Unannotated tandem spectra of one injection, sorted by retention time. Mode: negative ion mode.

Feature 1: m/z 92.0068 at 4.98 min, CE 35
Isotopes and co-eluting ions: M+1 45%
73.9732 100
82.6638 92
78.0881 91
60.4876 86
83.0579 83

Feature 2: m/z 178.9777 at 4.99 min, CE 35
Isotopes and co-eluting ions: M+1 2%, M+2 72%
134.9877 100
90.9979 69
82.9574 11
150.9536 11
58.9870 10
69.8840 9

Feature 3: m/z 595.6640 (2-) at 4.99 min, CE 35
595.6636 100
78.9588 34
402.9948 32
158.9253 25
173.5405 23
603.2645 15
272.9569 15
442.1935 15
384.9839 13
586.6580 10

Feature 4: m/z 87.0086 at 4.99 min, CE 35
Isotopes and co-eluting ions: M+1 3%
78.4094 100
75.6848 100
60.0384 92
82.1786 88
64.0486 87
63.5079 83
56.5068 77

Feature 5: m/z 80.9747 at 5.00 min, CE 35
69.7046 100
56.2782 98
51.8278 91

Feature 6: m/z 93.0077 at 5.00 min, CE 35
61.0781 100
77.7291 95
82.6638 91
89.6732 87
50.6217 85
82.4271 83

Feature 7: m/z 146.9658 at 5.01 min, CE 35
61.9881 100

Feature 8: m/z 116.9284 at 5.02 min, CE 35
99.9255 100
116.9283 71
73.0290 14
59.0135 5
103.9804 4

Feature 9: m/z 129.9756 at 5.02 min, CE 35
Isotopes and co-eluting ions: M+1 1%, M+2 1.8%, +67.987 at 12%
61.9881 100

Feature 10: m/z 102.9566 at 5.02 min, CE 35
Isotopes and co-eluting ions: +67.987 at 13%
69.2693 100
99.9117 88
67.4407 88
98.8318 82
51.7706 80
72.0110 79

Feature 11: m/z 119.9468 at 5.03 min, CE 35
61.9881 100
54.6450 10
52.2062 10
106.6508 9
108.2268 9
75.6454 9
58.9318 8
90.4055 8
86.9847 8

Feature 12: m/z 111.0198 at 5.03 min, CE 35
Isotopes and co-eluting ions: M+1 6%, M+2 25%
111.0194 100
84.7805 89
51.9702 83
101.7883 81
96.9299 80
57.3876 79
76.4071 79
85.2260 79

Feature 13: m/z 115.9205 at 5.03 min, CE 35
99.9254 100
60.9743 65
115.9202 59
76.9834 56

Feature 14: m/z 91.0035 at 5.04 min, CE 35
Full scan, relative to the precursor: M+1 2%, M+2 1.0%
55.7164 100
50.4732 99
71.0301 96
51.6284 96
72.4642 91
77.2978 91
68.4315 90
55.6510 88
86.9391 82

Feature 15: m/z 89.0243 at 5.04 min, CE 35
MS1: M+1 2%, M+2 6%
89.0241 100
62.9367 17
51.4559 15
59.0134 15
66.4690 13
55.7925 13
70.3903 12

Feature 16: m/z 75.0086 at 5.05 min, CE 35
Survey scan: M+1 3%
75.0085 100
71.7294 13

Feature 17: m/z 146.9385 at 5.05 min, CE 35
61.9881 100

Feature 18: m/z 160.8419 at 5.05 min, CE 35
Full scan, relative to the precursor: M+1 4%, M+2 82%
160.8419 100
104.9858 63
50.4051 29
145.6716 28
127.7371 27
114.5816 26
57.2961 25

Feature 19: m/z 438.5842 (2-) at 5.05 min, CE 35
78.9588 100
128.0349 62
402.9957 60
158.9250 52
173.5554 47
438.5831 37
323.0287 35
96.9692 34
111.0196 25
305.0182 22

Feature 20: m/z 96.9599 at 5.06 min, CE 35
96.9598 100
78.9588 90
79.9571 56
57.0685 9
90.0782 8

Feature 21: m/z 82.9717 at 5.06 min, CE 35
66.9129 100
56.3537 99
70.9869 99
68.9491 89

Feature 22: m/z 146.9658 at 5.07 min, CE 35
61.9881 100

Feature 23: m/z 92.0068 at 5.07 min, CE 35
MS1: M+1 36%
78.4946 100
53.4189 87
57.8024 84
61.9290 79
82.1458 77
57.8671 75
54.0975 71

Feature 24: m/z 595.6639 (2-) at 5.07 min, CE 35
595.6635 100
78.9587 37
158.9248 21
402.9953 18
272.9570 16
603.2642 14
384.9849 11
442.1943 10
111.0196 10
323.0296 9

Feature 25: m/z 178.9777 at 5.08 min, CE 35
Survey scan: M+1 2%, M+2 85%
134.9876 100
90.9979 97
63.6382 20
55.3017 16
134.7160 15
51.6208 15
144.9539 15
56.6750 14
104.2857 14
60.3724 14

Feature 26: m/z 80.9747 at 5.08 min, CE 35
75.4028 100
75.3399 96
61.0557 94
54.4835 91
57.0964 91
76.0360 88
58.4351 88
56.0815 79

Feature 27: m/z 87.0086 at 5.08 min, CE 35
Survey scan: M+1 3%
51.7527 100
73.3726 86
55.6395 82
51.9035 78
59.9413 76
66.9520 75

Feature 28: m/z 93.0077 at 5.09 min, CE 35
54.4139 100
55.5511 92
54.7532 89
85.8039 86
52.4830 85

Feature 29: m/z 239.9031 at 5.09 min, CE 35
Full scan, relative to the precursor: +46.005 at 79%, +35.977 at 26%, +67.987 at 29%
141.4080 100
105.6395 95
168.5471 90
58.3000 86
56.2381 83

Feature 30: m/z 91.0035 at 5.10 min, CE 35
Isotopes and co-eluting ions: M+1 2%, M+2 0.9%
63.9268 100
72.8665 97
53.3136 89
66.1850 83
64.2387 83
62.9982 82
68.4376 81
64.5546 79
58.3929 78
69.1008 73

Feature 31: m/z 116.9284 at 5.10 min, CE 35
99.9255 100
116.9284 76
73.0291 18
82.8875 5
64.9848 4

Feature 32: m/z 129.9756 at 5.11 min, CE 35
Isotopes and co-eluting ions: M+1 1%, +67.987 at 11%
61.9881 100

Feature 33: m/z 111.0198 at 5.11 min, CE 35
111.0195 100
60.1799 50
66.3906 45
100.8307 39

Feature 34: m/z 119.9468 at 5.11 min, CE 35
61.9881 100
51.8059 8
60.3152 8
51.7597 7
56.1027 7
97.7505 7
78.9211 7

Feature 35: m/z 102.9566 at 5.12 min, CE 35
59.0135 100
63.2431 75
57.0459 74
53.9445 72
62.2374 71
81.7108 66

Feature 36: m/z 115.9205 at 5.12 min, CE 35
66.9348 100
99.9254 99
76.8722 85
65.7062 83
64.3324 81
83.7221 79
71.8552 71
50.2902 71

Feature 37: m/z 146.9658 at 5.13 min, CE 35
61.9881 100

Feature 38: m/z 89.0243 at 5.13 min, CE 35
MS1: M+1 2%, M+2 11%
89.0241 100
68.6079 15
60.5682 15
54.5459 15
80.6569 15
60.9132 14

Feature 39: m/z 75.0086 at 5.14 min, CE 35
75.0084 100
64.1393 18
55.4972 15
52.0300 14

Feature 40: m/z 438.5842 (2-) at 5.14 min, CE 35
78.9588 100
402.9955 81
128.0347 66
158.9251 58
438.5838 57
96.9693 29
289.1054 26
562.1547 23
111.0195 21
475.6031 20

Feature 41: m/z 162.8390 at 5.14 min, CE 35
162.8388 100
61.9879 50
118.9920 41
87.8852 24

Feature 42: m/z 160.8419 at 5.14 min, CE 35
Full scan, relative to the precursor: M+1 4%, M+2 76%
160.8417 100
104.9857 65
61.9878 49
133.9134 37
54.0032 29
131.0934 29

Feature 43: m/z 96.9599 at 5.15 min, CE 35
96.9599 100
78.9588 76
79.9572 43
70.0359 8

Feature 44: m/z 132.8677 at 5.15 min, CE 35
132.8675 100
82.0789 64
87.0086 60
99.8618 52
107.1115 49
108.0806 47

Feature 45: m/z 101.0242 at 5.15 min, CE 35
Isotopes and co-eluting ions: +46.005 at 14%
52.4628 100
50.4473 96
65.9156 93
53.6005 91
59.1263 89
61.5437 82
68.9522 79

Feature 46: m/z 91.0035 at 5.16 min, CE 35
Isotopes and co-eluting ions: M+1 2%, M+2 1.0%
80.0377 100
51.2216 98
57.2207 98
66.6389 92
83.8250 86

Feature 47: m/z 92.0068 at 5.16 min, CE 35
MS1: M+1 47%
84.1694 100
72.2750 91
61.5828 90
70.1609 88
69.6807 86
50.8742 85
50.0898 82
56.1354 71

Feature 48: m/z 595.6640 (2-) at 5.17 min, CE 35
595.6633 100
78.9588 37
402.9943 30
158.9249 20
384.9847 14
272.9572 13
111.0197 11
173.5420 10
603.2625 9
96.9692 8

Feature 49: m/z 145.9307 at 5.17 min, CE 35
61.9880 100
78.8788 35
119.9621 32
85.9945 30

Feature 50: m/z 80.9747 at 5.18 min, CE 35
64.0038 100
58.5647 92
78.1175 86
66.1912 83
50.1137 78

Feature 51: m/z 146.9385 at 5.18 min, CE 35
61.9881 100

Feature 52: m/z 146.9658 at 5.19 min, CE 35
61.9881 100

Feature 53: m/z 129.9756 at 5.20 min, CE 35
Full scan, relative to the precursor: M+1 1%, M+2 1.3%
61.9881 100

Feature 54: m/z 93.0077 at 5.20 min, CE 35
51.5831 100
79.4695 92
66.3562 90
80.8137 90
83.7724 89
54.2322 88
52.2436 86
55.7320 83

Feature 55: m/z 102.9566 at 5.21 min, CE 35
91.0221 100
76.1469 96
78.3206 89
90.2143 88
76.4667 86
72.5277 85

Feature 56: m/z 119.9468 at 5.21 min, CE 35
61.9881 100
67.2588 10
53.5622 8
50.2129 8
78.9269 8
50.5665 8
103.2643 8

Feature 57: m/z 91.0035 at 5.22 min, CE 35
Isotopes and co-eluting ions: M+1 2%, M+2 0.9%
53.1233 100
65.6605 85
58.3240 81

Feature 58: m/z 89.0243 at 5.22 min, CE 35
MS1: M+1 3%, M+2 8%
89.0242 100
78.8955 18
63.4424 17
51.3264 16
55.2885 14
60.1431 13

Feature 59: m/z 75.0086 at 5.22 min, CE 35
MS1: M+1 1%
75.0085 100
54.6294 19
51.0989 17
61.1622 16

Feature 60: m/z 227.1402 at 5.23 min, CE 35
130.9836 100
92.9955 65
142.9924 45
102.9882 38
227.1402 36
158.9783 34
93.9089 25
138.9065 19
59.9886 17

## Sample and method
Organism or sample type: Vibrio cholerae
MS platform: Thermo Fusion Orbitrap
Strain: N16961 background
Method: rp neg
Material: bacterial cells
Data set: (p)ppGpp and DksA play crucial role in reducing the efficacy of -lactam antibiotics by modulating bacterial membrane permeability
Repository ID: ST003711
